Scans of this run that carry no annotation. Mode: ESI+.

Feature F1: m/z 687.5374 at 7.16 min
BEGIN PEAKS
- 343.013; 26
- 687.534; 100
END PEAKS

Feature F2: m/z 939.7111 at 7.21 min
BEGIN PEAKS
- 145.100; 11
- 310.928; 11
- 314.275; 10
- 337.239; 6
- 637.471; 6
- 638.473; 3
- 881.687; 8
- 939.706; 100
END PEAKS

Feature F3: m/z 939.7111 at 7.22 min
BEGIN PEAKS
- 564.072; 3
- 648.502; 9
- 797.614; 13
- 904.741; 4
- 939.703; 100
END PEAKS

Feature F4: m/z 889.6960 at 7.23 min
BEGIN PEAKS
- 575.501; 20
- 576.499; 15
- 889.686; 100
END PEAKS

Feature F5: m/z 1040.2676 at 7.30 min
BEGIN PEAKS
- 207.032; 25
- 221.083; 59
- 267.002; 28
- 281.048; 20
- 324.988; 12
- 355.069; 100
- 383.093; 23
- 415.038; 14
- 429.086; 46
- 430.090; 50
- 489.048; 42
- 503.106; 72
- 712.096; 14
- 1040.254; 18
END PEAKS

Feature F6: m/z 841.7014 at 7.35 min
BEGIN PEAKS
- 184.074; 27
- 297.078; 5
- 643.655; 4
- 661.664; 11
- 823.721; 24
- 841.695; 100
END PEAKS

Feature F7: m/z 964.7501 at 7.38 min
BEGIN PEAKS
- 105.071; 50
- 143.085; 94
- 177.129; 26
- 201.160; 79
- 267.207; 31
- 341.241; 33
- 372.131; 35
- 602.526; 100
- 603.534; 34
- 645.543; 16
- 669.477; 63
- 929.738; 76
END PEAKS

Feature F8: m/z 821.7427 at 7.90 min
BEGIN PEAKS
- 121.101; 8
- 211.210; 11
- 237.216; 5
- 239.237; 8
- 521.446; 11
- 523.472; 62
- 524.481; 2
- 549.488; 100
- 551.504; 18
- 577.518; 18
END PEAKS

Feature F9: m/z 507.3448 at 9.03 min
BEGIN PEAKS
- 141.090; 100
- 141.142; 5
- 209.118; 21
- 251.162; 47
- 257.195; 32
END PEAKS

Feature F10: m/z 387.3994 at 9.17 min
BEGIN PEAKS
- 65.037; 6
- 91.054; 100
- 239.052; 6
- 296.332; 59
END PEAKS

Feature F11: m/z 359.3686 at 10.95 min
BEGIN PEAKS
- 73.047; 5
- 91.054; 100
- 268.304; 39
END PEAKS

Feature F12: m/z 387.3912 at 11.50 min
BEGIN PEAKS
- 91.054; 100
- 91.283; 4
- 296.258; 3
- 296.331; 57
END PEAKS

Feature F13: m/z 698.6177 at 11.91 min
BEGIN PEAKS
- 85.101; 100
- 105.002; 21
- 375.290; 55
- 537.472; 49
END PEAKS

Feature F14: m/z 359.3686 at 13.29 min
BEGIN PEAKS
- 91.054; 100
- 268.257; 2
- 268.300; 32
END PEAKS

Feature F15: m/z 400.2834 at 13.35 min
BEGIN PEAKS
- 76.076; 59
- 77.078; 100
- 233.221; 95
END PEAKS

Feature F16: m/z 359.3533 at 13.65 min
BEGIN PEAKS
- 65.039; 2
- 91.054; 100
- 268.301; 81
END PEAKS

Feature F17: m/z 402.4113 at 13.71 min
BEGIN PEAKS
- 283.260; 6
- 402.407; 100
END PEAKS

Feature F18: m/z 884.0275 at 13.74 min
BEGIN PEAKS
- 186.997; 12
- 268.997; 95
- 270.000; 10
- 351.002; 13
- 392.988; 11
- 433.005; 79
- 434.006; 9
- 474.998; 11
- 515.008; 100
- 516.012; 9
- 556.992; 17
- 597.007; 20
- 679.008; 23
- 843.021; 18
END PEAKS

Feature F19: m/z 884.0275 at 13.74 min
BEGIN PEAKS
- 268.998; 53
- 433.005; 41
- 434.010; 10
- 515.008; 100
- 516.012; 23
- 556.994; 20
- 597.012; 36
- 597.995; 9
- 654.976; 12
- 679.010; 33
- 721.000; 10
- 761.014; 22
- 843.019; 23
- 844.018; 20
END PEAKS

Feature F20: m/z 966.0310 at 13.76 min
BEGIN PEAKS
- 104.993; 12
- 228.985; 4
- 268.999; 41
- 433.004; 40
- 434.004; 4
- 474.991; 6
- 515.006; 100
- 516.004; 5
- 556.991; 4
- 597.009; 21
- 638.997; 5
- 679.009; 19
- 761.018; 17
- 843.015; 13
END PEAKS

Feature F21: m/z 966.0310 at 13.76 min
BEGIN PEAKS
- 268.995; 47
- 433.002; 45
- 515.007; 100
- 516.011; 13
- 597.010; 46
- 599.016; 10
- 679.012; 44
- 720.996; 13
- 761.009; 31
- 762.015; 19
- 803.008; 15
- 843.020; 53
- 844.023; 13
- 925.025; 34
END PEAKS

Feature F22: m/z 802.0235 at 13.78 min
BEGIN PEAKS
- 104.991; 9
- 186.996; 14
- 228.984; 9
- 268.999; 100
- 270.002; 16
- 351.003; 27
- 392.991; 14
- 433.004; 46
- 474.993; 17
- 515.007; 53
- 516.017; 6
- 556.993; 5
- 597.010; 6
- 679.010; 7
END PEAKS

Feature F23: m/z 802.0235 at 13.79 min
BEGIN PEAKS
- 104.992; 8
- 268.998; 68
- 351.000; 11
- 433.004; 91
- 434.011; 5
- 474.991; 11
- 515.009; 100
- 516.011; 16
- 556.995; 17
- 597.011; 41
- 639.000; 17
- 679.010; 24
- 761.017; 29
- 762.021; 5
END PEAKS

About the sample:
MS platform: 6560 Q-TOF LC/MS
Study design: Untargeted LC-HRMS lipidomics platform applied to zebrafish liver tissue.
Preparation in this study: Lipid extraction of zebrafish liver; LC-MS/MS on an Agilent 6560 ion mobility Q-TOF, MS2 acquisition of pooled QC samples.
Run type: pooled QC
Project: Lipidomics of zebrafish liver tissues
Repository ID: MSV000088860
